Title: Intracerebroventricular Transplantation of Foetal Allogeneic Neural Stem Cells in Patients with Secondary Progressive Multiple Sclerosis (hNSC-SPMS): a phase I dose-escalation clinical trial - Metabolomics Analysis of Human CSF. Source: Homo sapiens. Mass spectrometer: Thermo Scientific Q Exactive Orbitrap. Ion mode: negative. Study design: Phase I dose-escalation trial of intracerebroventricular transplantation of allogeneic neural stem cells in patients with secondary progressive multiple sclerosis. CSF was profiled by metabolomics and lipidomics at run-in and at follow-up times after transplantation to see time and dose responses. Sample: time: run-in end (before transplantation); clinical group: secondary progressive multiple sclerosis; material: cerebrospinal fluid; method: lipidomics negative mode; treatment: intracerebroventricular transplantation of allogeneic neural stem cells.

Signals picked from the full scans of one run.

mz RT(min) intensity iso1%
238.6767 2.22 9.4e4 -
321.0626 2.22 8.2e4 -
355.9987 2.22 7.9e4 -
463.0954 2.22 7.8e4 45
223.1196 2.22 7.8e4 -
335.5701 2.22 7.2e4 -
499.0718 2.22 6.3e4 -
165.2628 2.22 4.5e4 -
243.0356 2.22 3.8e4 -
224.6722 2.22 3.4e4 -
228.1237 2.22 3.4e4 -
524.1121 2.22 3.1e4 -
284.9742 2.22 2.9e4 -
233.1293 2.22 2.7e4 -
509.1192 2.22 2.7e4 -
282.9771 2.22 2.5e4 -
171.0191 2.22 2.3e4 -
205.1086 2.22 2.2e4 -
134.0599 2.22 2.0e4 -
180.0771 2.22 1.6e4 -
184.1335 2.22 1.5e4 -
238.6724 2.23 9.1e4 -
222.9368 2.23 6.3e4 -
223.6769 2.23 5.4e4 -
199.1333 2.23 4.6e4 -
337.2056 2.23 3.9e4 -
451.0242 2.23 3.4e4 -
500.0729 2.23 3.4e4 -
565.0188 2.23 3.3e4 -
303.0027 2.23 2.7e4 -
192.9805 2.23 2.6e4 -
174.9538 2.23 1.6e4 -
166.9928 2.23 1.6e4 -
596.1024 2.24 4.5e4 -
508.1212 2.24 4.0e4 -
345.0337 2.24 3.9e4 -
225.1854 2.24 3.3e4 -
287.0445 2.24 3.2e4 -
267.1713 2.24 2.9e4 -
183.0766 2.24 1.7e4 -
501.0697 2.25 3.3e4 -
501.0868 2.25 2.8e4 -
356.9970 2.25 2.7e4 -
279.2330 2.25 9.3e4 -
432.3050 2.25 6.6e4 -
390.8798 2.25 3.4e4 -
434.0118 2.25 3.1e4 -
302.0228 2.25 2.8e4 -
465.0931 2.25 2.8e4 -
253.1554 2.25 2.4e4 -
434.3201 2.26 5.0e4 -
159.9746 2.26 4.5e4 -
255.1349 2.26 4.1e4 -
177.1025 2.26 3.9e4 -
239.1401 2.26 3.4e4 -
144.1018 2.26 2.8e4 -
227.1398 2.26 2.6e4 -
210.1128 2.26 2.3e4 -
194.0929 2.26 2.1e4 -
246.1247 2.26 2.1e4 -
132.0554 2.26 1.7e4 -
192.1020 2.26 1.4e4 -
220.1090 2.27 2.9e4 -
235.1446 2.27 2.2e4 -
266.1512 2.27 1.7e4 -
154.0498 2.27 1.5e4 -
150.0549 2.27 1.5e4 -
286.1664 2.27 4.8e4 -
299.0511 2.27 3.9e4 -
237.1239 2.27 2.1e4 -
453.0907 2.27 2.1e4 -
362.2629 2.28 3.3e4 -
158.0812 2.28 2.2e4 -
270.1462 2.28 2.0e4 -
157.0608 2.28 1.9e4 -
127.0864 2.28 1.9e4 -
199.1082 2.28 1.7e4 -
127.0500 2.28 1.2e4 -
447.1184 2.29 8.2e4 -
493.0700 2.29 6.1e4 -
219.1133 2.29 2.9e4 -
143.0702 2.29 2.7e4 -
511.0072 2.29 2.4e4 -
255.1962 2.29 1.9e4 -
261.1354 2.29 1.8e4 -
168.0656 2.29 1.7e4 -
391.0201 2.30 5.8e4 -
450.0616 2.30 5.4e4 -
211.0458 2.30 4.7e4 -
257.1509 2.30 2.8e4 -
194.1179 2.30 2.7e4 -
280.9819 2.30 5.5e4 -
216.1235 2.30 1.8e4 -
152.9670 2.31 9.5e4 -
247.0311 2.31 8.8e4 -
164.8207 2.31 8.3e4 -
425.0694 2.31 5.8e4 -
169.0336 2.31 5.3e4 -
504.0362 2.31 5.0e4 -
133.9847 2.31 4.2e4 -
424.0738 2.31 3.3e4 -
241.1810 2.31 3.2e4 -
151.9872 2.31 3.2e4 -
365.1636 2.31 1.7e4 -
225.0614 2.32 8.3e4 -
470.0881 2.32 8.0e4 -
579.0702 2.32 7.5e4 -
207.0872 2.32 7.1e4 -
193.0351 2.32 6.7e4 -
147.0292 2.32 5.7e4 -
153.0021 2.32 5.3e4 -
281.9798 2.32 4.5e4 -
179.0193 2.32 4.2e4 -
195.0145 2.32 3.5e4 -
267.2329 2.32 2.8e4 -
136.9720 2.32 2.6e4 -
291.1999 2.32 2.6e4 -
231.1343 2.32 2.1e4 -
144.0653 2.32 1.9e4 -
507.0305 2.33 8.4e4 47
154.9462 2.33 4.0e4 -
238.9689 2.33 2.9e4 -
303.0025 2.33 2.4e4 -
164.0708 2.33 2.0e4 -
169.0160 2.33 2.0e4 -
359.0475 2.34 7.2e4 -
505.0176 2.34 6.6e4 -
287.0446 2.34 5.7e4 -
527.0198 2.34 5.0e4 -
581.0692 2.34 3.4e4 -
507.0485 2.34 3.3e4 -
239.2013 2.34 3.0e4 -
152.0817 2.34 2.5e4 -
260.1406 2.34 2.2e4 -
388.8602 2.34 2.1e4 -
228.9829 2.34 1.6e4 -
437.0249 2.35 9.7e4 -
232.9244 2.35 9.3e4 -
208.9756 2.35 9.2e4 -
429.0462 2.35 8.6e4 -
506.0153 2.35 8.5e4 43
347.0112 2.35 8.4e4 -
244.9973 2.35 7.9e4 -
453.0375 2.35 7.7e4 -
274.9718 2.35 6.6e4 -
463.3278 2.35 6.2e4 -
490.9980 2.35 5.9e4 -
305.9639 2.35 4.5e4 -
580.0704 2.35 4.4e4 -
623.1255 2.35 4.1e4 -
266.9627 2.35 3.9e4 -
582.1038 2.35 3.3e4 -
465.0928 2.35 3.1e4 -
655.0682 2.35 2.8e4 -
156.9800 2.35 2.1e4 -
457.0642 2.36 6.8e4 -
507.1392 2.36 6.4e4 -
479.1086 2.36 5.8e4 -
418.9588 2.36 5.0e4 -
203.0290 2.36 4.7e4 -
488.1085 2.36 4.2e4 -
270.1824 2.36 3.5e4 -
237.0438 2.36 2.4e4 -
213.0252 2.36 2.1e4 -
203.0929 2.36 1.5e4 -
397.2449 2.37 7.2e4 -
279.1717 2.37 3.0e4 -
288.1817 2.37 2.3e4 -
187.0870 2.37 1.7e4 -
154.0497 2.37 1.7e4 -
454.0693 2.38 7.2e4 -
473.1088 2.38 4.7e4 -
234.1247 2.39 2.8e4 -
431.0871 2.39 2.7e4 -
333.1382 2.40 5.0e4 -
255.6583 2.40 3.3e4 -
321.2104 2.40 3.2e4 -
162.0663 2.40 1.9e4 -
493.1241 2.41 5.0e4 -
390.8809 2.41 4.4e4 -
188.1286 2.41 4.1e4 -
242.2206 2.41 4.0e4 -
132.0442 2.41 2.0e4 -
225.3774 2.41 9.6e4 -
243.0601 2.41 8.7e4 -
301.0409 2.41 5.9e4 -
358.9935 2.41 5.1e4 -
313.6569 2.41 4.6e4 -
148.8202 2.41 3.6e4 -
168.0657 2.41 2.7e4 -
135.0470 2.43 1.0e5 -
388.0613 2.43 6.9e4 -
473.2825 2.43 6.8e4 -
159.9452 2.43 4.8e4 -
213.1492 2.43 4.8e4 -
179.9044 2.43 4.6e4 -
317.0722 2.43 4.6e4 -
297.5816 2.43 4.5e4 -
600.1297 2.43 4.3e4 -
430.6869 2.43 4.1e4 96
613.0761 2.43 4.0e4 -
473.2177 2.43 3.9e4 -
506.0516 2.43 3.9e4 -
316.0579 2.43 3.4e4 -
174.9914 2.43 2.1e4 -
583.1384 2.43 9.1e4 37
223.6811 2.43 8.2e4 -
599.1305 2.43 6.0e4 -
224.6758 2.43 4.8e4 -
173.0244 2.43 4.5e4 -
238.9568 2.43 4.3e4 -
223.1227 2.44 9.8e4 -
510.0101 2.44 8.9e4 -
662.0557 2.44 8.4e4 -
261.0416 2.44 7.6e4 -
192.9805 2.44 3.3e4 -
598.1300 2.45 9.0e4 -
637.0345 2.45 7.2e4 -
165.0658 2.46 4.6e4 -
211.1447 2.46 4.0e4 -
303.0028 2.46 3.9e4 -
239.1625 2.47 4.0e4 -
164.8205 2.47 3.7e4 -
203.0288 2.47 3.7e4 -
600.1089 2.47 6.5e4 -
554.3464 2.47 4.9e4 -
510.0648 2.47 4.6e4 -
391.0193 2.47 4.5e4 -
222.3182 2.47 3.9e4 -
220.9951 2.47 3.1e4 -
455.0482 2.47 2.4e4 -
321.0623 2.48 8.5e4 -
259.1189 2.48 6.6e4 -
254.2202 2.48 4.7e4 -
270.2523 2.48 4.2e4 -
197.0929 2.48 3.8e4 -
198.1129 2.48 3.6e4 -
201.0616 2.48 1.9e4 -
194.0926 2.48 1.8e4 -
147.0291 2.48 1.8e4 -
154.0973 2.48 1.3e4 -
203.0286 2.49 4.7e4 -
327.0938 2.49 3.2e4 -
524.0620 2.50 1.0e5 -
175.0870 2.50 2.2e4 -
174.1127 2.50 2.0e4 -
147.0551 2.50 1.6e4 -
269.1510 2.50 7.6e4 -
526.0909 2.50 7.0e4 -
287.9943 2.50 3.2e4 -
507.0488 2.50 2.9e4 -
137.0263 2.50 2.1e4 -
567.0883 2.51 7.7e4 -
525.0597 2.51 7.0e4 -
202.0290 2.51 6.4e4 -
613.0756 2.51 5.9e4 -
439.0691 2.51 5.1e4 -
369.3010 2.51 5.1e4 -
152.0706 2.51 4.1e4 -
603.0880 2.51 3.6e4 -
313.0423 2.52 8.8e4 -
748.1471 2.52 5.6e4 -
214.1443 2.52 3.7e4 -
170.0814 2.52 3.6e4 -
407.0863 2.53 9.2e4 -
212.1287 2.53 5.2e4 -
127.0864 2.53 2.2e4 -
407.2652 2.54 8.4e4 -
186.1127 2.54 8.1e4 -
355.0005 2.54 7.8e4 -
335.5704 2.56 1.0e5 -
243.0355 2.56 1.0e5 -
281.0163 2.56 8.5e4 -
224.6717 2.56 8.1e4 -
242.0384 2.56 7.8e4 -
208.9758 2.56 7.1e4 -
203.0290 2.56 5.4e4 -
171.1017 2.56 5.2e4 -
192.9805 2.56 3.6e4 -
450.0612 2.58 8.8e4 -
460.8433 2.58 8.7e4 -
271.0129 2.58 7.9e4 -
393.0702 2.58 7.8e4 -
377.0389 2.58 6.1e4 -
565.1640 2.58 6.0e4 -
850.2215 2.58 5.8e4 -
169.0973 2.58 5.6e4 -
983.2054 2.58 4.9e4 -
151.0124 2.59 5.1e4 -
157.0859 2.60 3.6e4 -
167.0437 2.60 8.9e4 -
305.1975 2.60 6.3e4 -
168.0398 2.60 3.0e4 -
135.0470 2.61 9.2e4 -
179.0816 2.61 4.2e4 -
358.9930 2.61 3.6e4 -
150.0661 2.62 9.8e4 -
209.1288 2.62 7.5e4 -
475.1310 2.63 1.0e5 -
154.0863 2.63 9.4e4 -
909.1872 2.63 8.0e4 72
148.0757 2.63 7.5e4 -
476.1325 2.63 5.7e4 -
283.0290 2.63 5.7e4 -
184.0971 2.63 5.6e4 -
226.1440 2.63 4.9e4 -
255.1346 2.63 3.6e4 -
180.1020 2.63 3.2e4 -
223.1447 2.64 8.5e4 -
493.0691 2.64 7.8e4 -
653.0886 2.64 7.1e4 -
179.0556 2.64 6.0e4 -
153.0659 2.64 4.4e4 -
185.1174 2.64 4.1e4 -
339.2000 2.64 3.9e4 -
151.0501 2.64 2.7e4 -
191.9831 2.65 4.7e4 -
152.0705 2.65 4.0e4 -
198.1129 2.66 4.9e4 -
182.0815 2.66 4.9e4 -
172.0970 2.66 3.6e4 -
197.0929 2.66 2.7e4 -
477.2491 2.66 9.3e4 -
579.0698 2.66 7.6e4 -
222.1243 2.66 7.4e4 -
467.2862 2.66 6.7e4 -
211.1447 2.66 4.1e4 -
224.1284 2.66 3.8e4 -
203.0282 2.66 3.0e4 -
161.0709 2.66 2.7e4 -
170.0814 2.66 2.7e4 -
149.1980 2.66 2.2e4 -
164.8184 2.66 2.2e4 -
221.1290 2.67 4.7e4 -
597.1013 2.67 4.5e4 -
984.2071 2.67 4.1e4 -
895.1551 2.69 1.0e5 -
453.0372 2.69 8.9e4 -
893.1569 2.69 8.6e4 -
1001.2160 2.69 7.3e4 -
305.9638 2.69 6.8e4 -
699.0761 2.69 6.3e4 -
212.1288 2.69 4.9e4 -
248.1405 2.69 4.2e4 -
143.1066 2.69 3.5e4 -
595.1565 2.70 9.4e4 -
1002.2155 2.70 8.4e4 69
894.1570 2.70 7.9e4 -
232.9242 2.70 7.4e4 -
583.1383 2.70 7.0e4 -
508.0310 2.70 4.5e4 -
235.9790 2.70 3.6e4 -
165.0658 2.70 3.2e4 -
138.0548 2.70 2.7e4 -
274.9719 2.71 9.3e4 -
267.2329 2.71 6.5e4 -
463.3283 2.71 6.1e4 -
397.3322 2.71 5.1e4 -
269.1511 2.72 5.7e4 -
157.0608 2.72 4.2e4 -
203.0286 2.72 4.0e4 -
388.0623 2.73 4.5e4 -
567.0883 2.73 4.5e4 -
998.2592 2.74 1.0e5 -
733.0656 2.74 9.1e4 -
997.2584 2.74 8.5e4 -
223.6776 2.74 8.2e4 -
598.1304 2.74 6.9e4 -
525.2484 2.74 6.5e4 -
312.5007 2.74 5.6e4 -
225.3767 2.74 5.5e4 -
613.0753 2.74 5.5e4 -
224.6723 2.74 5.1e4 -
313.6558 2.74 4.6e4 -
297.5808 2.74 4.2e4 -
433.0111 2.75 9.5e4 -
430.0175 2.75 9.0e4 -
159.9450 2.75 8.7e4 -
575.1071 2.75 8.2e4 -
732.0682 2.75 6.4e4 -
429.0201 2.75 6.1e4 -
179.9044 2.75 6.1e4 -
355.9984 2.75 5.0e4 -
141.0657 2.75 3.1e4 -
173.0242 2.75 3.0e4 -
206.9962 2.76 9.3e4 -
159.9746 2.76 3.8e4 -
155.0815 2.76 3.4e4 -
222.9358 2.77 9.6e4 -
1062.1836 2.77 7.8e4 -
418.9603 2.77 7.3e4 -
202.9868 2.77 4.3e4 -
511.0077 2.78 8.6e4 -
281.0160 2.78 8.0e4 -
477.2489 2.78 7.8e4 -
597.1196 2.78 6.7e4 -
167.0436 2.78 3.6e4 -
270.1816 2.78 3.5e4 -
143.1066 2.78 2.5e4 -
1063.1847 2.78 9.9e4 -
